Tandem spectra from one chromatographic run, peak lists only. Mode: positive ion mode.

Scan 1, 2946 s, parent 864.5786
mass;abundance [%]
184.031;100.00
185.009;11.55
554.372;6.01
555.362;5.60
680.594;8.79
682.531;7.80

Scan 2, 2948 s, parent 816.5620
mass;abundance [%]
183.984;40.21
185.023;8.39
546.452;6.07
603.706;4.04
627.638;7.29
628.529;9.99
629.573;52.73
630.588;37.70
631.566;100.00
673.585;3.83
674.618;4.53
675.591;16.88
757.606;3.66
758.554;28.61
798.670;8.01
799.602;7.01

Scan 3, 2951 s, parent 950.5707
mass;abundance [%]
313.141;9.06
351.143;8.01
449.446;17.38
593.546;17.37
607.460;8.98
627.744;9.77
629.835;13.17
650.536;13.64
652.627;50.98
717.694;10.34
756.514;100.00
774.827;14.53
794.596;9.55
805.638;7.75
872.610;11.72
890.456;12.47
918.789;8.65
932.894;48.66

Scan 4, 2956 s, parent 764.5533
mass;abundance [%]
184.009;100.00
185.011;3.78
577.516;3.64
578.522;4.10
579.520;20.74
622.524;3.75
623.514;42.97
746.605;3.70

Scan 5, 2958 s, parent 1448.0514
mass;abundance [%]
692.512;21.56
706.550;3.45
718.500;96.48
730.509;100.00
731.628;3.31
732.546;14.99
744.558;12.89
756.558;26.98
770.659;3.63
901.638;5.99
913.538;7.37
1388.915;7.38

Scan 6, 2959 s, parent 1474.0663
mass;abundance [%]
718.537;85.64
732.556;13.24
756.550;100.00
757.491;4.35
770.549;14.23
901.639;4.92
939.629;4.98
1414.985;4.76

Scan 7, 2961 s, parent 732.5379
mass;abundance [%]
183.989;100.00
184.991;26.49
185.978;11.90

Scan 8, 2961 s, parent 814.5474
mass;abundance [%]
627.567;11.79
628.655;18.55
629.534;100.00
630.258;4.50
673.530;5.33
756.522;3.03

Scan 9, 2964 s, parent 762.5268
mass;abundance [%]
184.022;33.28
577.550;100.00
578.223;5.39
621.503;68.46
744.573;3.34

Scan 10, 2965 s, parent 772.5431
mass;abundance [%]
183.983;100.00
386.229;10.22
387.272;12.98
388.269;6.34
390.319;3.36
587.573;3.65
589.562;6.37
601.595;12.72
631.628;17.38
712.725;3.27
713.589;23.06
754.623;76.12

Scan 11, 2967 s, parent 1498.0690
mass;abundance [%]
718.531;80.42
719.529;71.48
732.540;8.14
733.607;8.88
780.549;88.23
781.536;100.00
782.539;3.31
794.516;12.38
795.560;14.49
901.553;3.35
902.635;3.67
963.611;4.46
964.629;6.25
1440.067;7.03

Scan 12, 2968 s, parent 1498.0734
mass;abundance [%]
718.528;80.86
732.544;11.25
780.532;100.00
794.554;13.06
901.588;4.63
963.614;5.25
1439.049;6.18

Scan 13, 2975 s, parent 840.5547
mass;abundance [%]
653.566;12.92
654.639;19.36
655.554;100.00

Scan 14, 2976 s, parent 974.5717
mass;abundance [%]
518.270;6.23
524.375;4.65
573.384;7.21
664.497;4.82
677.783;5.29
741.650;5.65
746.810;6.94
780.496;100.00
791.704;6.96
876.559;7.26
898.885;4.70
914.571;6.49
915.633;8.31
916.536;11.44
920.551;10.85
938.545;8.98
956.886;19.17
957.506;5.94

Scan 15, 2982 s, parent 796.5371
mass;abundance [%]
184.004;100.00
184.811;4.39
389.368;4.48
478.433;4.46
496.429;5.36
611.507;6.61
613.544;6.78
655.572;6.06
736.454;9.89
737.531;18.32
738.584;4.00
778.551;79.74
779.511;3.59

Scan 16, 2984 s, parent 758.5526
mass;abundance [%]
184.026;100.00
185.025;30.27
186.046;11.07

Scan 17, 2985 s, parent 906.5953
mass;abundance [%]
340.983;24.56
355.175;58.59
429.176;47.85
478.171;24.08
503.259;73.83
626.410;27.49
629.740;47.02
645.703;38.43
646.780;48.73
740.479;37.21
780.580;21.97
781.550;100.00
819.470;31.91
832.677;24.10
846.597;78.27
847.463;48.71
888.760;99.37
889.539;47.09

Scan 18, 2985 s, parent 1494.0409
mass;abundance [%]
689.544;28.17
713.743;32.93
714.577;57.81
715.611;62.55
718.524;26.49
730.470;30.25
731.521;74.90
738.564;32.32
739.666;34.91
744.609;28.96
757.621;31.52
764.512;96.58
765.653;100.00
777.704;63.23
780.484;73.63
781.661;49.24
806.569;32.96
963.565;60.89

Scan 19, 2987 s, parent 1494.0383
mass;abundance [%]
688.537;21.47
713.515;11.88
714.595;56.15
730.566;21.42
737.577;26.37
738.525;27.54
744.634;18.58
756.574;33.94
757.653;18.48
758.632;28.64
764.503;100.00
780.570;25.71
781.571;14.61
782.730;22.19
790.616;11.87
806.687;25.20
820.788;10.62
1435.085;10.59

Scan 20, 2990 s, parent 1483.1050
mass;abundance [%]
703.590;51.07
780.560;84.86
794.596;8.62
963.595;100.00

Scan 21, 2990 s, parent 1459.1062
mass;abundance [%]
703.569;54.44
717.610;3.66
756.539;86.96
770.538;8.51
939.576;100.00

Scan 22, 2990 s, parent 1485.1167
mass;abundance [%]
703.582;42.80
704.579;29.22
705.596;13.72
780.563;25.46
781.577;44.17
782.563;81.10
795.635;5.87
796.664;9.97
963.609;17.79
964.625;52.15
965.618;100.00

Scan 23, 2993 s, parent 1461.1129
mass;abundance [%]
703.652;34.30
704.608;54.35
705.573;30.93
718.551;4.07
756.549;46.17
757.572;85.69
758.529;52.10
770.464;4.80
771.601;9.31
772.526;7.53
939.584;34.84
940.612;100.00
941.603;80.66

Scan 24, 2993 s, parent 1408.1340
mass;abundance [%]
703.605;59.18
704.595;100.00
705.588;58.59
718.691;4.47
886.681;29.74
887.675;72.46
888.657;52.05

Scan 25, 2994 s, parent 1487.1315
mass;abundance [%]
703.570;30.66
704.550;51.32
705.588;29.35
706.650;7.22
718.610;5.76
719.704;5.20
730.543;10.68
731.550;11.14
756.588;10.88
757.638;15.39
781.589;10.17
782.572;44.65
783.571;80.47
784.560;49.61
797.607;9.55
965.605;41.67
966.653;100.00
967.658;78.12

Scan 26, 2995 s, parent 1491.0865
mass;abundance [%]
703.638;46.46
704.593;5.05
708.731;6.38
734.610;13.32
735.634;7.91
756.517;9.01
757.452;6.11
770.567;5.43
782.631;8.02
783.459;7.15
784.555;7.08
787.574;5.30
788.548;100.00
802.659;8.17
970.056;11.77
970.767;8.39
971.589;64.94
1139.856;5.06

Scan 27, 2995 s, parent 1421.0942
mass;abundance [%]
703.577;67.19
717.536;4.23
718.556;83.98
732.513;9.52
900.986;6.58
901.632;100.00

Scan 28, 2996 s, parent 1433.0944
mass;abundance [%]
703.553;60.30
717.605;3.15
730.475;78.47
744.516;6.53
913.545;100.00

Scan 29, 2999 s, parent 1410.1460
mass;abundance [%]
687.656;4.02
703.612;46.46
704.614;94.78
705.585;100.00
706.569;95.75
707.544;49.19
718.712;3.79
719.643;4.06
720.629;7.15
721.663;4.73
886.694;8.81
887.669;32.08
888.694;66.80
889.668;95.31
890.626;63.87

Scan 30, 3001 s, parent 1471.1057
mass;abundance [%]
703.563;48.39
768.521;82.47
782.686;8.58
951.596;100.00

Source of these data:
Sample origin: Mus musculus
Preparation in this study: Modified Folch chloroform-methanol-water extraction; lipid layer in methanol; nanoUPLC HSS T3 column, 90 min gradient; Velos Orbitrap, HCD and CID, positive mode.
Strain: C57BL/6J
Method: LC-MS/MS lipidomics, HSS T3 column, Velos Orbitrap, positive mode
Material: lung
Study: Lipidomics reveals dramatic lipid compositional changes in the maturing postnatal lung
